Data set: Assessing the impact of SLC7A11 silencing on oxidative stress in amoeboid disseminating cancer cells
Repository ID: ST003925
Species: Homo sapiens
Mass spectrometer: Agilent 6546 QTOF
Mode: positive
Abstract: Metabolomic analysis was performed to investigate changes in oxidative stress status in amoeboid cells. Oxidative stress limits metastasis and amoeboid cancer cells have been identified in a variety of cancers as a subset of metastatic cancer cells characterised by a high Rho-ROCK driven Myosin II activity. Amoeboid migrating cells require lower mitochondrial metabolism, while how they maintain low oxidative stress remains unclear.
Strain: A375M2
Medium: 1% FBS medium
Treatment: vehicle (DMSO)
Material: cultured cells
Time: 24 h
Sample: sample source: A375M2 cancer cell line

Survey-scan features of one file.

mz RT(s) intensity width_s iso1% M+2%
418.877 519 6.2e3 24 - -
377.993 520 1.8e4 14 23 22
299.059 520 1.4e4 23 - -
152.037 520 1.4e4 13 - -
258.004 520 1.3e4 13 - -
124.060 520 1.3e4 14 - -
461.957 520 1.2e4 14 - -
100.027 520 1.2e4 15 - -
396.894 520 1.1e4 14 - -
613.013 520 1.1e4 14 - -
591.912 520 1.0e4 14 - -
310.018 520 1.0e4 13 - -
597.035 520 9.9e3 7 52 -
136.006 520 7.8e3 13 - -
114.033 520 6.4e3 15 - -
378.006 520 6.3e3 12 - -
214.014 520 6.0e3 14 - -
110.014 520 6.0e3 13 - -
613.895 520 5.4e3 14 - -
607.878 520 5.4e3 15 - -
122.044 521 1.4e4 14 - -
212.075 521 1.1e4 13 - -
122.026 521 9.6e3 13 - -
178.055 521 7.5e3 10 - -
399.987 521 7.3e3 12 - -
214.036 521 6.1e3 12 - -
764.951 521 5.5e3 13 - -
127.023 521 5.5e3 12 - -
337.134 522 2.2e4 9 20 -
152.054 522 2.1e4 15 19 -
276.019 522 2.0e4 13 - -
150.039 522 1.5e4 14 - -
358.003 522 1.4e4 14 - -
164.088 522 1.2e4 17 - -
375.982 522 9.4e3 12 - -
551.043 522 9.2e3 12 - -
354.982 522 5.9e3 12 - -
382.973 522 5.4e3 11 - -
196.035 523 3.3e4 12 11 16
140.069 523 2.8e4 14 12 -
629.395 523 2.0e4 6 44 -
529.062 523 2.0e4 12 28 -
569.929 523 1.7e4 13 - -
169.065 523 9.9e3 11 - -
387.961 523 8.6e3 12 - -
703.018 523 5.7e3 13 - -
167.995 523 5.5e3 12 - -
197.127 524 1.7e4 7 - -
585.898 524 1.5e4 14 - -
724.085 524 1.5e4 10 - -
723.942 524 1.2e4 12 - -
408.166 524 1.1e4 7 26 -
515.073 524 1.1e4 11 - -
724.227 524 9.5e3 11 - -
200.019 524 8.0e3 11 - -
389.075 524 7.0e3 10 - -
559.259 524 6.5e3 5 - -
112.045 524 6.2e3 12 - -
845.096 524 6.1e3 9 - -
232.003 524 5.8e3 11 - -
547.951 525 2.2e4 12 - -
314.179 525 2.1e4 7 19 -
742.970 525 1.7e4 12 29 -
723.797 525 1.1e4 10 - -
726.993 525 9.6e3 10 38 30
761.860 525 7.3e3 9 - -
724.370 525 6.5e3 11 - -
571.910 525 5.9e3 13 - -
154.070 525 5.5e3 15 - -
141.038 525 5.4e3 11 - -
164.000 526 2.7e4 13 - -
198.059 526 1.5e4 13 - -
338.001 526 1.2e4 13 - -
276.520 526 8.4e3 12 - -
179.049 526 6.5e3 11 - -
158.088 526 6.3e3 9 - -
249.059 527 3.1e4 7 22 -
120.011 527 1.6e4 13 - -
541.209 527 1.3e4 7 49 22
128.059 527 1.2e4 15 - -
383.127 527 1.1e4 14 - -
312.036 527 7.9e3 12 - -
576.076 527 7.6e3 8 - -
353.099 527 7.4e3 14 - -
374.913 527 6.1e3 10 - -
755.119 527 6.0e3 7 42 -
128.983 527 5.6e3 13 - -
844.430 528 2.1e4 10 52 -
1013.314 528 2.1e4 7 - -
384.136 528 1.7e4 7 42 28
1012.912 528 1.1e4 8 51 -
557.187 528 8.6e3 7 36 -
614.022 528 7.7e3 9 - -
1013.720 528 7.5e3 9 - -
771.095 528 7.5e3 7 42 -
598.054 528 7.4e3 7 - -
227.077 528 6.4e3 5 - -
141.056 528 6.3e3 6 - -
562.088 528 6.3e3 6 - -
103.053 528 5.8e3 7 - -
530.108 528 5.3e3 7 - -
1013.113 529 1.6e4 8 - -
117.068 529 1.5e4 8 - -
844.262 529 1.5e4 10 117 -
844.763 529 1.3e4 11 - -
1013.514 529 1.3e4 9 - -
160.074 529 9.4e3 9 - -
116.048 529 7.4e3 7 - -
330.224 529 7.3e3 7 - -
1013.709 529 6.9e3 6 - -
385.312 529 6.7e3 5 - -
105.068 529 6.1e3 5 - -
844.098 529 5.7e3 10 - -
723.805 529 5.4e3 5 - -
252.863 530 1.1e4 34 - -
844.770 530 8.5e3 6 - -
428.150 531 2.0e4 7 21 -
1038.319 531 8.3e3 8 - -
1037.922 531 7.1e3 12 60 -
234.110 531 6.1e3 4 - -
742.233 532 7.5e3 9 - -
1038.522 532 7.4e3 11 - -
357.069 533 3.1e4 7 14 -
643.374 533 1.9e4 6 35 -
865.271 533 1.7e4 9 95 -
865.103 533 1.4e4 8 119 -
741.949 533 1.3e4 9 - -
213.067 533 1.1e4 15 - -
176.090 533 1.1e4 5 - -
1038.131 533 9.3e3 7 - -
261.142 533 7.2e3 8 - -
213.122 533 7.0e3 5 - -
159.064 533 6.4e3 6 - -
894.597 533 5.7e3 6 - -
1038.731 533 5.5e3 9 - -
864.939 533 5.3e3 9 - -
741.804 534 1.5e4 7 - -
741.660 534 1.1e4 7 - -
319.134 534 9.3e3 5 - -
1038.122 534 8.5e3 11 - -
667.943 534 5.4e3 13 37 -
865.768 535 7.9e3 9 - -
349.065 535 6.4e3 7 - -
1038.531 535 6.2e3 7 - -
673.421 535 6.0e3 7 69 -
155.116 536 3.5e4 6 9 -
281.079 536 3.5e4 6 16 -
169.132 536 3.3e4 6 12 -
479.022 536 1.8e4 6 18 -
438.151 536 1.7e4 6 - -
144.101 536 1.6e4 6 - -
124.075 536 1.6e4 6 - -
523.203 536 1.4e4 4 - -
141.065 536 1.3e4 6 - -
742.092 536 1.1e4 9 - -
633.003 536 1.1e4 6 - -
494.988 536 9.2e3 6 - -
441.063 536 9.1e3 6 27 -
598.376 536 8.8e3 15 67 -
169.096 536 8.8e3 7 - -
155.080 536 8.7e3 6 - -
311.106 536 8.7e3 6 - -
422.174 536 8.3e3 5 - -
501.004 536 8.1e3 6 - -
402.209 536 7.8e3 5 - -
101.070 536 7.5e3 6 - -
654.983 536 7.4e3 7 - -
179.116 536 6.8e3 6 - -
327.084 536 6.7e3 5 - -
699.165 536 6.3e3 4 - -
110.059 536 6.3e3 6 - -
721.147 536 6.2e3 4 - -
115.085 536 5.7e3 3 - -
267.063 536 5.6e3 4 - -
1195.746 536 5.5e3 14 - -
393.242 536 5.3e3 6 - -
495.147 537 1.4e4 15 - -
850.535 537 1.4e4 5 50 -
128.069 537 1.1e4 9 - -
912.571 537 9.7e3 7 66 22
456.789 537 9.2e3 7 - -
100.075 537 6.0e3 8 - -
629.395 538 2.5e4 5 36 -
521.304 538 1.5e4 6 30 -
259.073 538 7.3e3 14 - -
741.665 538 6.1e3 5 - -
740.470 538 5.8e3 10 - -
231.118 538 5.5e3 7 - -
171.111 539 2.0e4 6 - -
474.169 539 1.6e4 16 - -
1167.743 539 1.6e4 12 - -
246.932 540 6.8e3 19 - -
759.670 540 6.2e3 6 - -
102.942 540 5.9e3 17 - -
198.939 541 1.5e4 20 - -
298.868 541 1.3e4 19 - -
258.880 541 7.7e3 12 - -
185.091 541 6.2e3 6 - -
475.164 541 5.5e3 21 - -
236.898 542 3.0e4 21 - -
598.379 542 7.0e3 11 62 -
304.885 542 6.2e3 11 - -
140.949 543 9.2e3 21 - -
459.266 543 8.4e3 7 - -
136.061 543 8.0e3 18 - -
218.938 543 8.0e3 19 - -
112.111 543 7.3e3 8 - -
239.965 543 7.1e3 18 - -
116.940 544 2.4e4 20 - -
300.196 544 1.2e4 6 25 -
117.930 544 1.1e4 18 - -
250.154 544 7.7e3 8 - -
302.193 544 7.2e3 9 35 -
282.890 544 7.1e3 18 - -
223.140 544 6.5e3 10 - -
136.930 544 6.2e3 14 - -
174.876 544 5.7e3 53 - -
190.106 544 5.3e3 6 - -
102.925 545 2.5e4 19 - -
724.960 545 2.4e4 8 92 -
600.342 545 1.9e4 5 38 -
389.251 545 1.9e4 6 72 -
289.684 545 1.5e4 5 28 -
254.184 545 1.4e4 6 - -
180.928 545 1.4e4 20 - -
183.111 545 1.2e4 6 - -
453.315 545 1.1e4 6 28 -
210.072 545 1.0e4 7 - -
483.643 545 1.0e4 7 105 -
109.942 545 8.0e3 13 - -
585.370 545 5.6e3 8 - -
621.366 545 5.5e3 7 - -
1448.912 546 1.4e4 13 99 41
123.116 546 1.4e4 12 - -
379.231 546 1.4e4 6 21 -
155.080 546 9.8e3 6 - -
126.935 546 8.7e3 16 - -
912.570 546 7.4e3 7 - -
457.291 546 6.9e3 5 - -
202.105 547 1.3e4 15 19 -
245.147 547 1.2e4 5 - -
374.575 547 1.1e4 5 89 -
143.093 547 9.2e3 7 - -
193.137 547 9.1e3 6 - -
407.172 547 5.7e3 9 - -
227.173 547 5.4e3 8 - -
561.360 548 1.6e4 7 64 -
169.096 548 1.2e4 6 - -
360.235 548 7.2e3 7 - -
124.075 548 6.5e3 6 - -
612.343 549 2.1e4 6 32 -
1121.712 549 1.8e4 6 78 38
279.116 549 7.2e3 6 - -
422.273 549 6.8e3 5 - -
212.038 549 6.5e3 5 - -
266.183 549 6.4e3 5 - -
339.083 550 2.7e4 10 16 -
468.278 550 2.0e4 5 - -
495.148 550 1.4e4 8 32 -
323.106 550 1.1e4 7 - -
295.094 550 7.2e3 6 - -
702.946 550 6.9e3 7 71 -
1448.935 550 6.1e3 12 66 -
128.001 551 2.0e4 17 - -
363.159 551 1.0e4 8 - -
193.093 551 8.0e3 6 - -
343.985 552 1.7e4 15 - -
521.304 552 1.4e4 7 - -
202.923 552 1.3e4 40 - -
605.386 552 7.9e3 11 60 -
333.070 552 7.8e3 13 - -
643.410 552 7.6e3 8 52 -
142.014 552 6.7e3 15 - -
342.996 552 6.5e3 8 - -
506.071 553 3.4e4 14 20 -
100.010 553 2.9e4 14 - -
119.048 553 2.4e4 5 - -
134.059 553 2.4e4 7 - -
128.059 553 2.1e4 14 - -
631.187 553 1.3e4 7 38 -
120.043 553 1.2e4 7 - -
147.043 553 1.2e4 6 - -
629.395 553 9.2e3 4 - -
708.054 553 7.7e3 6 - -
1209.761 553 7.1e3 9 63 -
279.131 553 6.3e3 9 - -
103.053 553 6.3e3 8 - -
174.022 553 5.7e3 15 - -
702.038 553 5.6e3 6 - -
106.064 553 5.6e3 5 - -
521.035 554 3.3e4 6 27 11
472.154 554 2.7e4 7 36 21
419.771 554 2.5e4 5 46 -
664.092 554 1.8e4 6 33 -
686.070 554 1.5e4 6 35 -
120.080 554 1.4e4 6 - -
844.228 554 1.2e4 5 43 -
543.016 554 8.9e3 6 - -
505.058 554 8.7e3 6 - -
494.139 554 7.8e3 6 - -
105.044 554 7.2e3 5 - -
696.998 554 7.1e3 6 - -
719.980 554 7.0e3 14 - -
1009.268 554 6.7e3 5 - -
845.095 554 6.4e3 7 - -
653.165 554 5.6e3 6 - -
510.111 554 5.4e3 6 - -
516.128 555 2.1e4 5 26 -
311.155 555 1.8e4 5 - -
365.967 555 1.3e4 15 - -
396.894 555 1.1e4 16 - -
718.979 555 8.0e3 6 - -
356.142 555 7.3e3 8 - -
1265.751 555 6.0e3 7 - -
253.061 556 3.2e4 12 14 -
681.167 556 2.8e4 7 36 -
846.206 556 2.1e4 5 34 -
1011.244 556 1.2e4 6 48 -
378.123 556 9.6e3 6 - -
126.042 556 7.2e3 12 - -
524.995 556 7.1e3 12 - -
361.966 556 5.7e3 14 - -
502.033 556 5.6e3 12 - -
329.061 557 2.7e4 12 16 -
490.095 557 2.6e4 13 38 20
182.019 557 1.7e4 16 - -
100.027 557 1.4e4 16 - -
237.100 557 1.2e4 7 - -
167.058 557 8.6e3 13 - -
183.014 557 7.8e3 16 - -
463.796 557 7.2e3 6 - -
612.188 557 7.0e3 9 - -
189.040 557 5.6e3 14 - -
538.977 558 3.5e4 14 17 -
395.920 558 3.3e4 17 11 -
144.038 558 2.9e4 12 - -
204.001 558 2.8e4 11 - -
848.182 558 2.6e4 7 40 -
682.034 558 2.0e4 13 28 -
127.064 558 1.9e4 14 - -
412.859 558 1.9e4 65 - -
452.148 558 1.5e4 12 33 22
369.040 558 1.4e4 7 - -
926.586 558 1.4e4 8 48 23
714.939 558 1.3e4 13 - -
555.915 558 1.3e4 14 - -
534.079 558 9.5e3 6 - -
571.882 558 8.9e3 16 - -
593.858 558 7.3e3 9 - -
440.858 558 6.9e3 17 - -
409.180 558 6.9e3 6 - -
150.074 558 6.2e3 13 - -
1013.222 558 6.1e3 4 - -
699.118 558 5.7e3 6 - -
668.044 558 5.5e3 12 - -
501.030 559 3.3e4 12 - -
341.996 559 3.1e4 14 22 -
523.004 559 2.3e4 14 33 -
265.101 559 2.1e4 12 - -
331.084 559 1.8e4 12 19 -
577.898 559 1.5e4 15 - -
434.842 559 1.2e4 30 - -
736.918 559 1.2e4 14 22 -
363.990 559 1.2e4 15 - -
418.875 559 1.0e4 18 - -
112.006 559 9.2e3 17 - -
490.108 559 9.1e3 12 - -
341.040 559 7.6e3 12 - -
456.823 559 7.5e3 39 - -
336.052 559 6.9e3 13 - -
266.102 559 6.8e3 11 - -
725.995 559 6.7e3 16 - -
593.865 559 6.7e3 17 - -
632.779 559 6.1e3 8 - -
328.065 559 5.9e3 12 - -
786.897 559 5.9e3 9 - -
769.823 559 5.6e3 11 - -
512.088 560 2.7e4 14 25 -
544.992 560 2.3e4 14 17 -
385.970 560 2.3e4 15 - -
401.937 560 2.0e4 16 14 -
363.979 560 2.0e4 15 23 -
496.111 560 2.0e4 14 39 21
242.915 560 1.7e4 18 - -
677.128 560 1.5e4 9 37 -
566.975 560 1.5e4 10 21 -
661.150 560 1.3e4 9 42 21
407.953 560 1.2e4 15 - -
112.977 560 1.2e4 16 - -
599.880 560 1.1e4 14 - -
287.083 560 8.9e3 14 30 -
533.935 560 8.8e3 15 - -
732.012 560 8.4e3 8 31 -
192.032 560 8.1e3 14 - -
655.132 560 8.0e3 7 36 -
572.991 560 8.0e3 15 - -
704.010 560 7.6e3 15 - -
621.862 560 7.6e3 15 - -
253.540 560 7.2e3 12 - -
474.117 560 6.9e3 12 - -
